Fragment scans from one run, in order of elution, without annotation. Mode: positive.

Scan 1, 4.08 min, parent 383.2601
1) 304.212 ... 100
2) 383.260 ... 72
3) 115.076 ... 52
4) 83.047 ... 31
5) 304.717 ... 15
6) 132.093 ... 9
7) 127.077 ... 8
8) 87.046 ... 8
9) 188.167 ... 7
10) 328.088 ... 7

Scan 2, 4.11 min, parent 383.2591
1) 304.211 ... 100
2) 304.715 ... 41
3) 83.048 ... 40
4) 383.260 ... 34
5) 115.074 ... 18
6) 305.218 ... 9
7) 304.142 ... 7
8) 84.053 ... 6
9) 127.079 ... 6
10) 318.224 ... 5

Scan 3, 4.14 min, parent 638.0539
1) 177.114 ... 100
2) 89.060 ... 53
3) 133.086 ... 49
4) 221.137 ... 45
5) 635.674 ... 35
6) 199.125 ... 25
7) 265.166 ... 24
8) 102.068 ... 19
9) 635.340 ... 18
10) 634.722 ... 15

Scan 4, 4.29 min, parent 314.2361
1) 314.234 ... 100
2) 243.112 ... 54
3) 85.030 ... 39
4) 255.157 ... 22
5) 105.075 ... 16
6) 300.111 ... 15
7) 269.091 ... 14
8) 312.219 ... 14
9) 230.112 ... 14
10) 279.190 ... 13

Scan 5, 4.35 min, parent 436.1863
1) 299.141 ... 100
2) 436.184 ... 71
3) 271.143 ... 21
4) 300.143 ... 18
5) 211.122 ... 12
6) 253.131 ... 11
7) 257.132 ... 11
8) 213.136 ... 10
9) 281.132 ... 9
10) 197.080 ... 9

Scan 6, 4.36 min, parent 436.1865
1) 436.188 ... 100
2) 299.138 ... 99
3) 212.129 ... 13
4) 271.142 ... 12
5) 300.146 ... 11
6) 253.132 ... 8
7) 281.126 ... 6
8) 211.086 ... 6
9) 239.119 ... 5
10) 213.101 ... 5

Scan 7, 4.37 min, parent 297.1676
1) 297.169 ... 100
2) 155.143 ... 13
3) 167.033 ... 12
4) 181.050 ... 9
5) 103.093 ... 8
6) 132.992 ... 8
7) 154.986 ... 8
8) 193.094 ... 8
9) 84.081 ... 7
10) 277.201 ... 6

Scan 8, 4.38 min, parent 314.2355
1) 314.232 ... 100
2) 85.028 ... 41
3) 255.159 ... 13
4) 144.101 ... 11
5) 127.983 ... 7
6) 176.971 ... 7
7) 160.932 ... 6
8) 181.162 ... 6
9) 135.121 ... 6
10) 151.111 ... 6

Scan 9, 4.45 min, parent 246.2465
1) 246.245 ... 100
2) 106.086 ... 10
3) 209.152 ... 5
4) 240.160 ... 5
5) 88.076 ... 4
6) 173.117 ... 4
7) 124.089 ... 3
8) 227.053 ... 3

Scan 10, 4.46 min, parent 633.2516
1) 89.060 ... 100
2) 133.086 ... 52
3) 177.112 ... 44
4) 265.166 ... 31
5) 221.137 ... 31
6) 168.107 ... 22
7) 299.136 ... 22
8) 124.083 ... 19
9) 199.126 ... 18
10) 243.152 ... 17

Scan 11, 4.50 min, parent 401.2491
1) 401.251 ... 100
2) 318.030 ... 7
3) 233.084 ... 6
4) 240.992 ... 6
5) 246.921 ... 6
6) 382.156 ... 6
7) 292.931 ... 5
8) 399.267 ... 5
9) 189.022 ... 5
10) 147.083 ... 5

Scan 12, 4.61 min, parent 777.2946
1) 777.294 ... 100
2) 430.117 ... 12
3) 386.096 ... 10
4) 773.350 ... 9
5) 385.083 ... 9
6) 265.171 ... 9
7) 460.198 ... 8
8) 197.043 ... 8
9) 300.150 ... 8
10) 611.262 ... 8

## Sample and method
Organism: Homo sapiens
Acquired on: maXis impact HD
Method: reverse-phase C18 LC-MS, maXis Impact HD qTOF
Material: stool (fecal swab)
Extract: 90% ethanol-water
Data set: American Gut Phase 1 - Metabolomics
